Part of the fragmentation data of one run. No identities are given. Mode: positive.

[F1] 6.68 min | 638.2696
Ion m/z | rel_int
73.0468 | 16
193.0157 | 15
223.0642 | 48
281.0527 | 17
297.0830 | 22
307.1587 | 89
355.0696 | 84
371.1012 | 100
439.1651 | 26
455.1955 | 34

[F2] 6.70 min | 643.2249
Ion m/z | rel_int
152.1514 | 7
177.1303 | 2
259.2023 | 5
310.1502 | 2
331.1874 | 3
358.0889 | 3
458.1879 | 4
468.3749 | 3
590.4888 | 7
643.2262 | 100

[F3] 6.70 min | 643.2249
Ion m/z | rel_int
59.0512 | 83
71.0843 | 20
72.0875 | 29
120.0885 | 37
331.1862 | 72
353.6723 | 21
387.2136 | 100
390.8918 | 30
583.2359 | 18
643.2253 | 77

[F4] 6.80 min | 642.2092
Ion m/z | rel_int
73.0466 | 100
147.0620 | 18
221.0844 | 12
223.0638 | 37
237.0798 | 75
266.9979 | 45
281.0544 | 18
324.9835 | 15
355.0696 | 47
444.3081 | 8

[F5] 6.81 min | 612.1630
Ion m/z | rel_int
223.0652 | 38
281.0513 | 38
297.0825 | 100
299.0621 | 27
355.0698 | 70
371.1005 | 37
373.0808 | 8
595.1371 | 23
596.1385 | 7
612.1656 | 61

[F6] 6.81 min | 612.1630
Ion m/z | rel_int
207.0335 | 6
209.0135 | 7
223.0632 | 44
281.0516 | 100
297.0812 | 53
298.0871 | 8
355.0695 | 90
356.0668 | 11
371.1034 | 19
372.0984 | 8

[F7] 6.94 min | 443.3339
Ion m/z | rel_int
415.2178 | 3
443.3372 | 100

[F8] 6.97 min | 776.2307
Ion m/z | rel_int
223.0631 | 16
281.0497 | 27
282.0560 | 8
297.0826 | 48
355.0698 | 43
356.0676 | 12
371.1015 | 100
429.0884 | 36
445.1191 | 39
503.1083 | 42

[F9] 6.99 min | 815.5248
Ion m/z | rel_int
60.0424 | 7
151.0373 | 5
277.2474 | 3
473.2895 | 3
535.2880 | 45
536.2951 | 5
553.2896 | 5
639.4929 | 19
681.5042 | 6
815.5272 | 100

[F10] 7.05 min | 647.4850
Ion m/z | rel_int
83.0839 | 14
181.0839 | 10
207.0993 | 15
215.1071 | 9
239.2358 | 10
247.1283 | 9
257.2486 | 11
263.1242 | 46
461.2883 | 13
519.3656 | 100

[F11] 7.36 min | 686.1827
Ion m/z | rel_int
73.0455 | 16
223.0640 | 67
281.0510 | 26
297.0840 | 31
355.0706 | 100
356.0694 | 16
371.1007 | 48
429.0892 | 21
431.0925 | 27
686.1854 | 29

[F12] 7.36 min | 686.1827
Ion m/z | rel_int
73.0465 | 41
207.0322 | 100
223.0625 | 45
266.9964 | 38
281.0513 | 87
324.9850 | 19
341.0202 | 30
342.0145 | 22
355.0695 | 56
429.0864 | 21

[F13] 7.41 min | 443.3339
Ion m/z | rel_int
261.1310 | 81
407.3844 | 43
441.7396 | 9
443.3367 | 100

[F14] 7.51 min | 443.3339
Ion m/z | rel_int
266.9351 | 28
266.9807 | 4
443.3280 | 100

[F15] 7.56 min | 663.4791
Ion m/z | rel_int
79.0157 | 51
152.0424 | 16
205.1187 | 16
211.0560 | 63
263.1620 | 28
305.2094 | 19
385.1627 | 100
407.2784 | 37
463.3395 | 29
507.3658 | 32

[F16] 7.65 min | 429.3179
Ion m/z | rel_int
51.9184 | 5
429.3128 | 100

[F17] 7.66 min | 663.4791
Ion m/z | rel_int
61.0468 | 41
79.0149 | 54
138.0283 | 69
195.0992 | 49
253.1015 | 68
295.1514 | 61
313.2669 | 70
337.1967 | 66
463.3363 | 42
507.3687 | 100

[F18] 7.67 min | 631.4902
Ion m/z | rel_int
89.0585 | 4
109.0982 | 23
163.1124 | 30
313.2733 | 33
319.2247 | 100
319.2879 | 6
320.2594 | 8
375.2509 | 19
437.2203 | 13
631.4982 | 82

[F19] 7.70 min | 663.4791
Ion m/z | rel_int
223.1314 | 22
334.2424 | 17
394.2679 | 18
463.3381 | 41
478.3629 | 28
507.3647 | 100
508.3643 | 9
508.4087 | 11
563.3914 | 20
643.1874 | 17

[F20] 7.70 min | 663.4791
Ion m/z | rel_int
211.0567 | 15
223.1294 | 30
251.1232 | 15
335.2536 | 20
377.2606 | 16
463.3411 | 47
507.3645 | 100
508.4136 | 15
517.3853 | 9
519.3975 | 17

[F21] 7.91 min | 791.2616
Ion m/z | rel_int
195.0118 | 1
307.3439 | 1
386.0634 | 3
511.2843 | 4
511.3262 | 2
535.2811 | 2
621.5002 | 1
786.4859 | 1
788.2156 | 2
791.2633 | 100

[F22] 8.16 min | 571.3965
Ion m/z | rel_int
87.0442 | 59
87.0866 | 3
89.0654 | 8
119.0932 | 9
186.2212 | 58
362.3940 | 8
379.7076 | 3
558.4128 | 10
571.3906 | 100

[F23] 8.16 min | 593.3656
Ion m/z | rel_int
181.0837 | 88
181.1117 | 11
181.1518 | 4
211.0578 | 24
257.1097 | 100
257.1834 | 6
325.2126 | 76
522.1410 | 6
547.3607 | 75
547.4825 | 4

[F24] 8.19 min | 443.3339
Ion m/z | rel_int
64.9872 | 2
443.3359 | 100

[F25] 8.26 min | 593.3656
Ion m/z | rel_int
69.0682 | 26
83.0847 | 47
95.0842 | 100
99.0793 | 69
211.0920 | 54
224.1332 | 88
293.1334 | 92
297.0837 | 30
375.2174 | 57
516.8833 | 21

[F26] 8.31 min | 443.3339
Ion m/z | rel_int
95.0097 | 25
443.3332 | 100

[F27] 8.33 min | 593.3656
Ion m/z | rel_int
186.2197 | 13
375.2511 | 15
501.3496 | 7
508.3597 | 10
529.3503 | 5
530.3555 | 8
547.3621 | 100
548.3685 | 5

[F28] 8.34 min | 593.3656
Ion m/z | rel_int
60.0416 | 20
109.0986 | 39
113.0590 | 41
211.0581 | 100
211.1111 | 4
281.0466 | 49
359.2511 | 80
431.2847 | 4
445.5033 | 14
532.1658 | 11

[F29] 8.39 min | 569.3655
Ion m/z | rel_int
211.0957 | 17
223.1294 | 6
313.2700 | 9
394.2682 | 8
449.3217 | 5
507.3593 | 9
521.3386 | 6
523.3613 | 100
524.3610 | 8
525.0465 | 11

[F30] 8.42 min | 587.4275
Ion m/z | rel_int
275.1618 | 3
325.1574 | 7
325.2146 | 1
331.1862 | 15
331.2794 | 1
587.4269 | 100

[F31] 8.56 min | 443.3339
Ion m/z | rel_int
298.3053 | 5
443.3336 | 100

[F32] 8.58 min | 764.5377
Ion m/z | rel_int
60.0442 | 46
102.0912 | 100
102.1299 | 6
764.5370 | 60

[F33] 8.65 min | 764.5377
Ion m/z | rel_int
60.0440 | 99
101.0707 | 13
102.0909 | 100

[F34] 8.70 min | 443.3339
Ion m/z | rel_int
90.9210 | 6
261.1244 | 20
441.4930 | 4
443.3378 | 100

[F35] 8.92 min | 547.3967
Ion m/z | rel_int
180.8318 | 22
216.2275 | 6
235.1300 | 70
235.2064 | 4
291.2506 | 3
388.6629 | 45
544.0418 | 10
547.4028 | 100

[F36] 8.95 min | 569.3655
Ion m/z | rel_int
60.0442 | 100
60.0825 | 4
95.0085 | 27
110.0333 | 61
110.0476 | 16
138.0300 | 77
211.0573 | 82
211.1106 | 6
267.1166 | 87
563.5403 | 18

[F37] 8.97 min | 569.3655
Ion m/z | rel_int
45.0332 | 41
151.0352 | 53
195.0585 | 22
195.0750 | 8
211.0592 | 16
257.1137 | 13
349.1827 | 14
407.2787 | 100
407.3426 | 8
416.1498 | 17

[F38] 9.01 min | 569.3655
Ion m/z | rel_int
45.0330 | 100
45.0518 | 13
95.0092 | 67
407.6560 | 48
424.3373 | 32
428.6846 | 21
449.3280 | 35
463.3345 | 12
507.3620 | 23
566.3528 | 16

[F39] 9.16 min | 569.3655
Ion m/z | rel_int
138.0276 | 14
167.1024 | 12
211.0598 | 16
211.0944 | 56
313.2749 | 31
449.3211 | 36
450.2280 | 10
477.3552 | 16
505.3521 | 19
523.3618 | 100

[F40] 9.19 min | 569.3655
Ion m/z | rel_int
198.0491 | 10
211.0934 | 22
313.2740 | 17
334.2450 | 10
394.2682 | 7
449.3235 | 23
478.3556 | 12
505.3474 | 9
506.3589 | 9
523.3604 | 100

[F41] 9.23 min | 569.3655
Ion m/z | rel_int
211.0935 | 4
449.3237 | 10
477.3554 | 15
505.3467 | 9
506.3582 | 12
523.3609 | 100
524.3589 | 5
569.3680 | 6

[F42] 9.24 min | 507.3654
Ion m/z | rel_int
142.9045 | 14
195.1103 | 8
313.2710 | 100
313.3216 | 7
331.8248 | 13
401.1882 | 5
456.3492 | 6
507.3658 | 10

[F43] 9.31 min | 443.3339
Ion m/z | rel_int
144.8129 | 1
443.3350 | 100

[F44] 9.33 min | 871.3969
Ion m/z | rel_int
184.8033 | 1
718.9752 | 1
743.3924 | 1
868.9045 | 1
871.3995 | 100

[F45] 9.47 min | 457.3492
Ion m/z | rel_int
111.0404 | 47
111.0741 | 4
261.1290 | 31
457.3527 | 100

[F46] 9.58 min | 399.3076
Ion m/z | rel_int
60.0440 | 93
60.0711 | 9
399.3029 | 100

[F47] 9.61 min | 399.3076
Ion m/z | rel_int
68.8670 | 14
270.5380 | 6
396.4190 | 26
399.3058 | 100

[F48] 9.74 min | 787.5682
Ion m/z | rel_int
60.0438 | 91
61.0472 | 5
102.0911 | 100
103.0943 | 14

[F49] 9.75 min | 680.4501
Ion m/z | rel_int
60.0434 | 80
88.0737 | 13
101.0681 | 34
102.0904 | 97
425.1572 | 12
467.3686 | 20
523.3925 | 10
526.8846 | 10
601.8858 | 12
680.4559 | 100

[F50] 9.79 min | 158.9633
Ion m/z | rel_int
60.0553 | 100
60.0821 | 7
60.0974 | 5
81.3817 | 5

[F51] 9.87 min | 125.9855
Ion m/z | rel_int
40.9690 | 12
57.9340 | 18
84.9592 | 100
98.9600 | 4

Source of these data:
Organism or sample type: Thapsia garganica
Preparation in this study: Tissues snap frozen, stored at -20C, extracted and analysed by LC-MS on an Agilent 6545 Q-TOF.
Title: Thapsia Chemical Defense
Accession: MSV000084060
